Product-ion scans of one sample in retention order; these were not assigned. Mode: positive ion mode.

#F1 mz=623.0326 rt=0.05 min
269.9384=4.6 287.9484=5.2 289.9450=6.7 290.9294=4.1 291.9399=4.4 311.9455=4.1 331.9547=13.1 351.9601=6.9 353.9517=5.3 373.9619=6.6
393.9700=25.5 395.9640=4.7 413.9779=16.3 415.9688=15.3 455.9867=17.7 457.9804=5.6 475.9936=22.4 477.9896=40.5 478.9893=5.7 540.0056=98.6
541.0115=12.6 558.0193=34.2 559.0173=4.5 623.0316=100.0

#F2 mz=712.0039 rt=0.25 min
104.1110=11.7 106.9549=9.4 122.9226=5.8 158.9283=6.0 158.9672=45.7 169.9820=8.0 174.9093=7.9 174.9384=22.4 198.9583=8.4 216.9219=8.3
221.0211=33.1 226.9533=100.0 227.9543=7.1 232.9002=33.4 234.8907=11.9 237.9725=6.5 242.9286=63.1 244.9243=10.2 254.9435=8.5 258.9002=9.5
280.0934=42.1 288.9031=6.7 294.9402=7.5 296.0658=17.7 305.9641=16.2 310.9109=8.1 336.9308=8.9 352.8911=7.6 362.9293=28.1 378.8882=15.4
422.8912=6.2 430.8401=6.4 442.8742=6.0 442.9090=12.4 446.8919=10.6 644.0144=7.4

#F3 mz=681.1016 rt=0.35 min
221.0162=4.6 280.0909=6.3 453.9693=5.1 461.9385=4.6 477.9883=6.1 510.6642=4.6 539.9907=5.6 558.0111=6.4 621.9481=15.6 622.0342=100.0
623.0291=11.1

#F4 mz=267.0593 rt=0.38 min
98.0131=5.9 119.0395=13.4 136.0611=14.9 137.0476=100.0 152.0560=6.4 158.9656=5.2 175.0490=5.0 260.9511=5.4

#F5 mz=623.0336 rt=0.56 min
269.9389=4.6 274.9338=5.4 287.9493=4.8 289.9434=7.1 290.9263=5.3 329.9526=4.7 331.9547=12.0 351.9602=9.2 353.9499=5.3 393.9690=19.7
413.9786=12.9 415.9691=12.8 416.9643=4.2 455.9867=20.1 457.9814=8.9 475.9913=20.3 477.9886=40.8 478.9895=4.8 540.0069=100.0 541.0105=10.5
558.0146=35.4 559.0161=4.5 623.0284=92.2

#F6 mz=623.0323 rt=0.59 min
125.9930=4.2 269.9359=4.2 287.9486=5.4 289.9437=6.2 290.9262=4.2 311.9466=4.3 331.9538=10.4 333.9498=4.1 351.9579=7.8 353.9541=6.8
373.9598=5.2 393.9679=22.6 395.9601=4.7 413.9749=12.3 415.9721=13.9 455.9849=21.2 457.9852=5.4 475.9938=24.5 477.9880=42.7 478.9911=5.2
540.0044=100.0 541.0067=11.4 558.0179=31.3 559.0223=4.7 623.0297=94.1

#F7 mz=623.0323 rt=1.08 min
287.9456=4.0 289.9419=7.3 290.9233=5.3 291.9351=3.9 311.9481=4.3 329.9594=4.7 331.9531=11.7 333.9489=4.5 351.9590=7.9 352.9466=4.1
353.9538=4.4 391.9793=3.8 393.9685=21.0 395.9702=5.6 413.9750=15.4 415.9700=10.1 455.9861=18.0 457.9833=6.7 475.9957=20.2 477.9893=39.1
539.8887=5.2 540.0043=91.7 541.0088=12.6 558.0179=30.2 559.0178=4.5 623.0311=100.0

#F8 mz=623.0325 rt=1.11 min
289.9444=7.6 291.9363=4.7 311.9475=4.2 331.9536=12.2 351.9593=6.8 353.9552=4.6 373.9659=5.2 391.9789=4.9 393.9699=20.4 395.9625=4.0
413.9771=14.0 415.9742=15.0 455.9877=18.0 457.9833=5.2 475.9949=21.4 477.9883=43.5 478.9844=4.7 540.0066=100.0 541.0092=11.8 558.0181=31.0
559.0255=5.7 623.0336=99.1

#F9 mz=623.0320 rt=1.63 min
287.9466=4.1 289.9444=9.8 290.9311=5.2 291.9394=4.5 309.9529=4.3 329.9525=4.6 331.9542=14.0 333.9499=4.8 351.9596=10.0 352.9384=4.1
353.9534=4.5 373.9629=4.6 391.9737=5.0 393.9709=20.6 395.9612=4.2 413.9756=14.8 415.9668=10.9 455.9874=17.4 457.9842=6.2 475.9942=20.4
477.9889=38.5 478.9832=4.5 540.0069=100.0 541.0109=14.2 558.0184=27.6 623.0302=96.3

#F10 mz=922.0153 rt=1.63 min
135.0001=2.9 562.8531=2.3 677.9824=4.7 705.8303=2.5 789.9997=6.9 922.0166=100.0

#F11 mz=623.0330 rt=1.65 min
125.9948=5.2 269.9382=4.9 289.9430=7.5 290.9296=4.0 291.9378=4.0 331.9540=12.9 333.9500=4.3 351.9585=9.0 353.9586=6.3 393.9718=23.7
395.9717=4.9 413.9776=15.8 415.9732=13.5 455.9868=19.2 457.9807=6.6 475.9940=20.2 477.9892=36.0 478.9815=4.4 540.0061=100.0 541.0057=11.0
558.0166=34.3 559.0190=4.1 623.0326=92.1

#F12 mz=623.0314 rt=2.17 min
125.9925=4.6 289.9441=9.7 291.9348=5.1 329.9578=5.6 331.9537=10.0 333.9494=5.4 351.9630=8.3 353.9532=5.2 393.9716=18.5 395.9717=4.7
413.9721=12.9 415.9709=14.6 455.9879=20.8 457.9851=7.2 475.9933=19.5 477.9886=38.5 478.9896=5.9 540.0070=100.0 541.0102=12.0 558.0169=31.2
559.0217=4.8 623.0312=82.9

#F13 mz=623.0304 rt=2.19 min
125.9940=4.3 287.9460=5.0 289.9401=6.2 290.9274=4.9 329.9586=5.2 331.9503=11.6 351.9566=8.3 353.9525=4.3 373.9680=4.7 393.9680=21.0
413.9770=15.3 415.9726=12.9 455.9838=20.7 457.9829=7.5 475.9936=26.8 477.9884=36.2 478.9906=4.9 540.0063=100.0 541.0056=9.0 558.0172=35.1
623.0312=99.4

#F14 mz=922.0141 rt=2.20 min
789.9710=4.0 922.0139=100.0

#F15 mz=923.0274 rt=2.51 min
301.0732=100.0 301.1427=5.3 302.0805=25.5 303.0706=7.2 790.0026=5.7 923.0266=31.9

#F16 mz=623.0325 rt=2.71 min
287.9472=5.7 289.9433=8.3 290.9297=5.7 309.9558=4.1 331.9531=12.7 333.9480=4.2 351.9570=11.4 352.9532=4.1 353.9567=6.4 393.9702=21.2
395.9690=4.5 413.9767=16.8 415.9693=15.0 455.9877=20.8 457.9809=7.5 475.9930=22.6 477.9871=39.4 478.9922=5.7 540.0056=100.0 541.0094=12.6
558.0170=38.7 559.0251=4.7 623.0319=97.8

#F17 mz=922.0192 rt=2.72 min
301.0091=5.4 301.0655=33.1 302.0769=5.0 541.1023=3.2 561.1819=2.5 737.1021=2.4 790.9982=2.5 922.0108=100.0

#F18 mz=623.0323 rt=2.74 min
125.9951=5.9 269.9390=5.0 287.9476=4.6 289.9458=9.1 290.9307=4.9 292.9274=4.9 309.9499=4.4 331.9543=15.6 333.9473=4.4 351.9603=9.2
353.9474=4.8 373.9616=5.8 393.9706=23.2 395.9702=5.8 411.9814=4.3 413.9782=16.1 415.9703=13.8 455.9877=19.7 457.9838=5.8 475.9929=27.6
477.9887=42.6 478.9841=5.1 540.0061=100.0 541.0117=13.2 558.0159=34.7 559.0220=5.2 623.0333=88.4

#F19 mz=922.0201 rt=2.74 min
146.0485=3.1 234.0671=2.6 270.1367=3.0 301.0744=21.5 302.0789=3.0 311.1512=2.3 680.1785=2.7 703.3145=2.4 922.0154=100.0

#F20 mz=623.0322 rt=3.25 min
125.9934=5.0 204.9752=4.1 247.9359=5.7 269.9390=5.6 274.9339=4.3 287.9507=7.0 289.9418=6.3 291.9385=5.3 329.9616=4.3 331.9565=11.1
349.9637=5.2 351.9586=11.2 353.9474=4.7 373.9674=4.4 393.9705=24.4 413.9772=18.3 415.9709=13.8 455.9866=23.9 457.9827=7.7 475.9933=27.1
477.9879=42.7 478.9897=7.9 540.0053=100.0 541.0106=12.9 558.0153=37.4 602.0214=4.2 623.0300=90.3

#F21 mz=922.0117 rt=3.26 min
195.1052=3.0 208.0685=4.4 229.1595=3.2 356.0811=3.0 390.1566=3.2 525.2152=3.0 563.6586=3.3 678.0101=4.8 922.0153=100.0

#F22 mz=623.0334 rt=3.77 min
287.9487=4.1 289.9446=6.4 291.9322=4.8 329.9592=4.9 331.9499=10.5 351.9600=7.1 353.9554=5.2 373.9633=4.7 393.9714=20.2 395.9684=4.3
413.9759=18.1 415.9735=15.0 416.9622=4.7 455.9877=20.2 457.9834=7.4 475.9936=21.7 477.9898=37.7 478.9865=4.1 540.0051=100.0 541.0075=11.7
558.0201=32.2 623.0333=77.2

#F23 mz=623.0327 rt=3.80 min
125.9927=4.3 204.9739=4.3 269.9305=4.5 287.9477=4.7 289.9419=9.1 290.9285=6.6 329.9559=4.4 331.9494=12.0 333.9502=5.1 351.9594=9.5
353.9526=4.9 373.9656=5.0 393.9707=23.6 413.9781=16.1 415.9716=11.6 455.9901=22.2 457.9869=9.3 475.9922=21.3 477.9874=35.4 478.9918=6.1
540.0062=100.0 541.0123=11.8 558.0164=28.3 559.0201=4.1 623.0333=81.8

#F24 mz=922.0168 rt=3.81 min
104.0911=4.5 136.0751=3.3 285.0391=2.8 298.9158=2.9 299.0920=2.8 420.1281=2.9 425.0927=2.9 456.8913=2.8 612.8174=2.8 922.0073=100.0

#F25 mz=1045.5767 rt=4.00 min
335.2388=6.4 460.2511=12.2 478.2600=100.0 479.2616=27.5 480.2577=8.5 496.2705=68.3 497.2795=22.3 498.2790=7.6 514.2805=36.9 515.2818=12.6
532.3006=6.8 536.2592=5.2

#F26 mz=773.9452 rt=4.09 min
337.2515=15.2 462.2657=100.0 463.2697=28.9 464.2689=8.7 480.2769=59.1 481.2803=18.1 482.2780=5.4 498.2867=30.5 499.2900=9.1 516.2980=12.6

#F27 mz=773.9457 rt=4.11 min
337.2521=5.8 462.2657=35.8 463.2695=10.6 480.2762=100.0 481.2798=30.2 482.2775=8.9 498.2870=20.1 499.2893=5.7 516.2972=8.5

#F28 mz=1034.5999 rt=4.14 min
337.2512=6.3 462.2660=43.9 463.2694=14.3 464.2677=4.3 480.2763=100.0 481.2797=31.9 482.2762=9.4 498.2867=24.7 499.2898=7.9 516.2973=11.3

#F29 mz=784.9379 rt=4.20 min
337.2502=6.9 462.2650=32.1 463.2690=8.2 480.2761=95.4 481.2811=28.8 482.2798=10.6 498.2869=14.3 499.2911=5.4 502.2613=12.3 503.2657=4.9
516.2996=7.1 520.2714=29.1 521.2729=7.1 538.2798=100.0 539.2829=26.2 540.2813=10.3

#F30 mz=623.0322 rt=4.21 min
269.9373=5.0 289.9435=6.5 290.9272=4.6 331.9529=11.9 333.9507=4.2 351.9602=8.3 353.9571=4.8 373.9632=4.7 393.9697=21.2 413.9756=14.8
415.9712=13.6 455.9889=20.7 457.9832=5.6 475.9935=23.1 477.9894=39.4 478.9867=4.2 540.0070=100.0 541.0082=11.3 558.0172=32.4 623.0324=92.5

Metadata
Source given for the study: animalia
Instrument: maXis
Preparation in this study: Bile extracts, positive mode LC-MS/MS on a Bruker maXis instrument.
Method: positive mode LC-MS/MS, maXis
Material: bile
Project: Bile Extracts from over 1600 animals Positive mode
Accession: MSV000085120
